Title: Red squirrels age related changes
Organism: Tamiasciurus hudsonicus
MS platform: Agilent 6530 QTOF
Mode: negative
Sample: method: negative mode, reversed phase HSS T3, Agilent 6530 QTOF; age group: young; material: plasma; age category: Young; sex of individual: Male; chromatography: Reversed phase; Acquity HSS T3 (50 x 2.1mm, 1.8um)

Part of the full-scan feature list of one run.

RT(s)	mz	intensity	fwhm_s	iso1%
831	381.228	2.3e3	5	-
832	303.145	5.8e3	6	23
832	561.232	2.0e3	4	28
833	377.195	2.1e3	4	31
834	453.174	2.8e3	5	23
836	411.090	3.9e3	19	34
836	527.251	1.8e3	6	33
838	519.221	1.8e3	6	-
839	509.239	6.2e3	6	28
839	242.945	1.8e3	41	-
841	263.071	8.3e3	5	15
841	581.257	3.8e3	5	37
841	381.228	7.8e3	5	18
841	225.113	5.7e3	7	15
842	424.197	4.1e3	7	38
842	475.194	2.1e3	5	24
842	331.190	2.3e3	6	26
843	493.155	2.3e3	6	-
843	379.210	1.9e3	6	29
843	303.146	2.1e3	5	-
844	689.302	8.7e3	7	40
845	229.144	3.1e3	6	12
845	386.188	1.9e3	6	43
846	385.186	9.5e3	5	19
846	709.269	2.4e3	8	-
846	667.334	9.1e3	11	-
847	561.232	5.9e3	5	44
847	343.141	4.3e3	8	20
847	551.204	2.4e3	5	32
847	411.100	1.8e3	3	-
848	431.229	3.5e3	6	26
848	257.819	3.5e3	150	-
848	183.102	2.9e3	6	-
849	157.087	2.8e3	6	-
851	377.182	4.7e3	5	19
852	523.220	4.8e3	6	30
852	349.202	4.7e3	6	21
852	491.229	6.1e3	5	27
852	214.087	1.9e3	5	-
854	207.051	1.9e3	54	-
854	219.847	2.1e3	60	-
854	387.202	2.0e3	6	29
854	527.249	1.8e3	8	44
856	215.128	2.4e3	5	-
857	417.131	1.7e3	11	26
858	427.160	4.4e3	6	28
858	668.337	3.2e3	18	-
860	213.113	3.1e3	5	-
861	228.160	3.1e3	5	-
861	225.113	2.4e3	6	-
861	411.133	2.3e3	4	-
861	246.153	6.6e3	5	19
861	711.285	3.6e3	7	33
861	219.846	1.9e3	16	-
863	525.267	5.2e3	6	35
863	283.075	2.8e3	7	-
863	685.272	4.2e3	11	37
864	507.225	2.4e3	15	-
865	387.182	2.7e3	3	-
866	521.239	4.4e3	5	38
866	363.202	3.1e3	8	26
868	493.244	6.0e3	5	38
868	173.118	3.5e3	5	-
868	582.272	2.3e3	8	-
868	217.865	2.1e3	74	-
869	214.087	4.4e3	6	23
869	491.229	2.2e3	5	31
870	255.822	3.6e3	162	-
870	263.070	6.8e3	6	17
871	387.202	4.3e3	5	21
873	507.224	4.0e3	8	27
874	505.210	1.6e3	10	36
874	377.198	4.0e3	5	26
875	639.339	2.5e3	5	46
875	347.184	2.9e3	6	-
876	527.252	2.8e3	6	-
876	491.229	2.5e3	5	31
877	183.102	2.8e3	7	-
878	229.144	2.9e3	6	15
880	667.334	7.7e3	5	42
880	539.249	4.4e3	6	34
880	363.204	3.7e3	6	21
880	329.145	1.9e3	5	-
882	479.228	2.4e3	6	25
883	215.128	4.1e3	4	-
884	653.353	2.5e3	4	40
884	530.278	1.7e3	8	53
885	205.839	4.4e3	161	-
886	527.249	3.2e3	8	-
886	339.075	2.8e3	7	23
887	207.836	4.2e3	161	-
887	413.194	2.7e3	7	24
888	289.070	3.8e3	5	14
889	219.105	2.2e3	5	-
889	164.927	2.1e3	150	-
890	579.243	3.1e3	6	34
891	441.177	3.1e3	7	29
891	525.236	8.2e3	5	31
892	491.229	5.4e3	5	36
893	653.354	1.2e4	5	39
894	233.093	4.6e3	14	-
896	227.129	1.8e3	5	-
896	527.250	2.6e3	5	40
897	515.285	2.2e3	10	-
898	171.102	8.4e3	8	11
899	467.193	1.1e4	5	27
900	257.818	3.0e3	9	-
900	455.191	2.3e3	6	26
900	413.166	1.8e3	13	-
901	579.244	3.6e3	6	34
901	265.192	3.0e3	4	16
901	175.022	2.2e3	28	-
901	265.851	2.0e3	148	-
901	253.144	1.7e3	6	-
901	569.213	1.7e3	5	36
902	541.265	1.7e3	5	32
902	225.112	2.5e3	6	-
903	345.156	5.3e3	9	18
903	429.197	2.2e3	17	-
903	451.104	1.8e3	6	39
904	523.222	3.4e3	12	33
904	197.118	4.0e3	5	15
904	134.865	1.8e3	45	-
905	237.112	2.5e3	5	-
905	481.243	1.7e3	5	33
905	251.094	4.0e3	10	-
905	653.354	3.8e3	5	41
905	525.239	3.0e3	8	-
906	184.105	4.5e3	9	18
906	505.209	2.3e3	6	30
907	226.144	6.6e3	5	15
908	581.258	4.7e3	5	34
908	530.279	3.6e3	9	40
908	571.229	1.8e3	6	28
908	433.242	3.3e3	5	29
910	493.244	4.0e3	7	37
911	365.194	2.6e3	5	-
911	351.217	1.8e3	5	25
911	427.196	5.1e3	5	24
912	345.169	8.1e3	5	25
912	297.131	5.6e3	5	16
912	401.217	2.9e3	10	-
912	373.149	1.9e3	5	24
912	413.162	1.8e3	9	31
913	359.186	6.2e3	7	-
913	215.869	2.1e3	152	-
913	415.197	4.6e3	6	22
914	481.245	2.1e3	6	29
914	207.052	1.7e3	32	-
915	577.229	1.9e3	9	36
916	221.118	5.5e3	6	17
916	187.134	4.1e3	4	12
916	289.111	1.7e3	6	-
917	441.177	6.6e3	6	29
918	683.258	1.8e3	10	38
918	193.090	2.9e3	6	-
918	291.159	1.8e3	4	-
919	363.056	1.7e3	10	25
919	428.225	2.4e3	5	-
920	523.225	2.5e3	7	-
921	493.240	1.7e3	8	44
921	397.154	2.1e3	2	-
924	313.155	2.6e3	5	30
925	363.214	2.1e3	9	-
926	409.223	4.2e3	6	29
926	399.194	4.0e3	6	26
927	199.133	1.9e3	8	-
927	331.191	1.7e3	5	-
928	288.619	2.4e3	70	-
930	510.252	6.7e3	8	-
930	689.303	4.6e3	8	37
930	493.243	2.0e3	8	32
931	427.197	3.6e3	11	-
931	251.093	2.5e3	11	26
931	219.847	2.2e3	86	-
931	329.144	2.2e3	2	-
932	375.201	1.8e3	6	-
933	305.160	8.0e3	5	16
933	271.155	2.7e3	4	-
935	243.075	1.9e3	3	-
936	313.120	2.8e3	5	-
936	391.209	4.0e3	5	25
936	581.258	3.2e3	5	34
937	253.106	4.9e3	6	-
937	571.245	1.7e3	6	46
938	229.144	3.5e3	5	15
938	201.148	1.7e3	4	-
939	667.335	3.4e3	8	44
939	387.203	4.1e3	5	29
939	351.148	2.8e3	10	30
940	242.947	1.8e3	23	-
940	523.255	5.0e3	6	29
942	227.129	1.0e4	5	13
942	507.225	2.4e3	7	37
943	653.356	1.7e3	5	-
943	391.198	9.5e3	5	23
943	495.258	2.5e3	8	28
943	329.164	1.9e3	5	-
944	547.220	3.6e3	5	34
945	516.287	2.6e3	8	-
945	463.160	2.6e3	5	23
946	183.102	4.5e3	6	14
946	582.271	1.8e3	9	38
947	387.203	1.1e4	5	22
948	313.120	6.5e3	5	20
948	415.196	3.7e3	6	23
948	508.312	1.9e3	5	-
949	533.238	1.9e3	6	-
950	427.197	9.7e3	6	26
950	411.238	6.7e3	5	27
950	304.159	4.9e3	6	21
950	525.265	2.2e3	7	51
950	497.274	2.2e3	5	24
950	191.108	2.1e3	4	-
951	317.161	9.1e3	5	20
951	401.214	4.6e3	10	27
952	405.211	1.7e3	6	-
953	493.244	2.9e3	6	36
953	967.004	1.8e3	525	-
953	345.156	3.9e3	6	19
953	255.122	2.8e3	5	19
953	134.865	1.8e3	82	-
954	272.172	3.9e3	5	-
954	329.175	1.8e3	7	-
954	275.093	3.1e3	6	-
954	180.973	2.3e3	47	-
957	273.077	3.2e3	5	18
958	443.190	1.8e3	7	-
958	229.144	1.7e3	7	-
958	690.314	3.4e3	19	-
959	310.162	2.1e3	5	-
959	687.287	2.8e3	10	-
959	278.152	1.8e3	5	-
960	563.249	1.8e3	5	37
960	689.302	4.7e3	7	-
960	341.160	4.4e3	6	21
960	201.149	3.0e3	5	-
961	377.218	4.4e3	6	26
961	491.229	3.1e3	5	34
962	511.255	1.2e4	6	-
962	331.156	4.7e3	5	24
962	226.145	3.1e3	5	-
962	243.077	1.0e4	6	12
962	221.095	4.0e3	6	-
962	315.076	2.7e3	7	-
962	311.981	2.4e3	6	-
962	310.989	1.9e3	5	-
963	371.244	1.1e4	4	25
963	167.107	4.5e3	6	16
963	268.041	4.2e3	5	21
963	275.091	3.2e3	5	18
963	139.113	2.5e3	6	-
963	270.096	1.7e3	5	-
963	309.983	3.7e3	6	-
963	436.157	2.0e3	4	47
963	263.072	1.9e3	21	-
963	199.134	1.7e3	7	-
963	186.243	1.7e3	5	-
963	223.093	1.7e3	6	-
964	507.224	6.7e3	5	35
964	479.231	2.0e3	11	-
964	308.064	7.4e3	21	-
966	413.216	1.9e3	5	33
966	387.166	1.7e3	5	-
966	271.190	2.1e3	7	-
967	397.151	5.5e3	5	20
968	279.123	2.9e3	5	23
968	401.217	3.2e3	5	21
968	525.243	1.9e3	5	47
969	331.189	2.7e3	6	-
969	653.353	1.8e3	7	-
969	545.205	1.7e3	5	32
971	377.217	6.2e3	5	21
972	533.237	4.4e3	5	34
972	565.263	4.1e3	5	31
972	495.187	2.1e3	5	-
973	667.334	3.1e3	5	40
975	507.226	4.4e3	7	34
975	493.244	3.8e3	6	39
975	346.257	3.1e3	4	-
976	333.207	2.5e3	7	23
977	495.259	6.8e3	6	-
977	409.223	2.9e3	5	27
977	345.227	5.4e3	5	-
977	399.193	2.7e3	5	40
980	413.184	2.0e3	4	-
981	527.275	4.0e3	5	37
981	226.145	2.6e3	5	19
981	242.946	1.8e3	35	-
981	523.316	1.7e3	6	-
981	559.289	3.1e3	5	36
981	549.260	1.9e3	4	-
982	463.255	1.9e3	5	27
982	285.090	5.9e3	5	16
983	652.343	1.8e3	14	-
983	344.149	1.7e3	8	44
983	689.303	4.8e3	9	-
983	775.679	4.3e3	5	24
983	229.144	3.1e3	6	-
984	509.242	6.3e3	10	28
986	401.218	1.2e4	10	22
986	429.213	2.4e3	9	-
986	207.051	1.8e3	59	-
987	647.308	3.3e3	5	46
988	174.956	7.5e3	586	-
989	493.244	9.1e3	5	36
989	358.155	2.4e3	67	44
990	653.352	3.1e3	12	42
990	163.896	1.7e3	40	-
990	263.071	2.5e3	6	-
992	255.123	2.1e3	4	-
992	265.852	1.7e3	33	-
992	667.334	1.7e3	10	44
993	415.198	1.1e4	6	21
993	507.229	2.5e3	6	30
993	240.160	2.1e3	5	-
994	651.339	4.6e3	6	-
994	275.169	2.4e3	4	-
996	257.819	2.9e3	82	-
997	449.174	1.8e3	4	-
998	431.175	1.7e3	4	-
999	413.218	4.4e3	5	27
999	509.247	3.4e3	12	31
1001	415.198	8.9e3	6	22
1001	321.168	4.2e3	4	21
1002	102.956	2.1e3	49	-
1003	646.322	2.2e3	5	45
1003	229.144	8.5e3	5	17
1003	347.178	4.5e3	5	-
1005	399.231	3.9e3	5	27
1005	261.110	2.6e3	5	-
1005	195.138	2.1e3	6	-
1005	495.259	9.1e3	5	35
1006	231.159	2.2e3	6	-
1007	401.218	1.7e3	6	30
1008	455.193	2.5e3	5	27
1008	405.212	9.3e3	5	23
1009	705.347	2.8e3	5	45
1010	345.228	7.8e3	5	24
1010	134.864	1.8e3	41	-
1011	415.211	1.7e3	7	-
1012	319.176	4.8e3	5	19
1012	391.195	1.8e3	6	25
1012	493.245	7.4e3	7	33
1013	257.175	3.4e3	5	19
1013	546.256	3.3e3	6	37
1013	333.207	3.6e3	6	27
1013	507.225	3.5e3	5	36
1015	509.246	4.4e3	7	31
1015	653.354	4.0e3	5	39
1016	497.275	4.7e3	5	-
1016	327.178	2.0e3	3	-
1016	387.200	1.8e3	4	21
1016	495.235	2.1e3	4	-
1017	365.213	1.9e3	4	-
1017	513.271	2.1e3	10	-
1018	441.178	3.4e3	3	34
1018	429.211	3.9e3	10	29
1018	360.125	2.5e3	10	-
1019	219.847	1.8e3	55	-
1019	265.852	1.7e3	51	-
1019	479.154	4.5e3	7	24
1019	488.100	1.8e3	6	29
1019	470.043	1.7e3	4	-
1020	379.154	1.1e4	5	20
1020	401.136	1.0e4	6	22
1020	443.103	3.7e3	5	28
1020	473.135	3.7e3	6	34
1020	415.197	2.1e3	5	-
1020	469.122	2.1e3	8	-
1020	164.836	1.7e3	7	-
1020	468.042	2.6e3	4	-
1021	479.151	4.4e3	8	-
1021	231.160	2.3e3	5	18
1021	525.269	2.1e3	18	-
1021	531.282	2.0e3	10	-
1021	584.247	1.7e3	7	33
1022	255.822	2.9e3	84	-
1022	512.265	2.6e3	10	-
1022	347.172	8.5e3	9	20
1022	277.108	3.7e3	5	19
1022	602.259	1.9e3	6	29
1023	509.268	2.7e3	4	43
1024	637.359	7.7e3	5	36
1024	335.221	2.4e3	5	28
1024	407.280	4.0e3	5	31
1025	495.261	2.4e3	9	-
1025	299.185	2.0e3	5	-
1025	427.194	1.7e3	8	-
1026	405.213	9.5e3	5	24
1026	498.288	9.3e3	10	32
1026	413.217	4.8e3	5	26
1026	353.196	1.8e3	5	-
1026	391.231	2.7e3	4	-
1026	321.182	1.7e3	4	-
1027	635.343	2.8e3	5	33
1027	239.128	2.5e3	5	14
1027	219.847	1.8e3	30	-
1027	201.149	4.1e3	5	15
1027	541.283	1.7e3	9	27
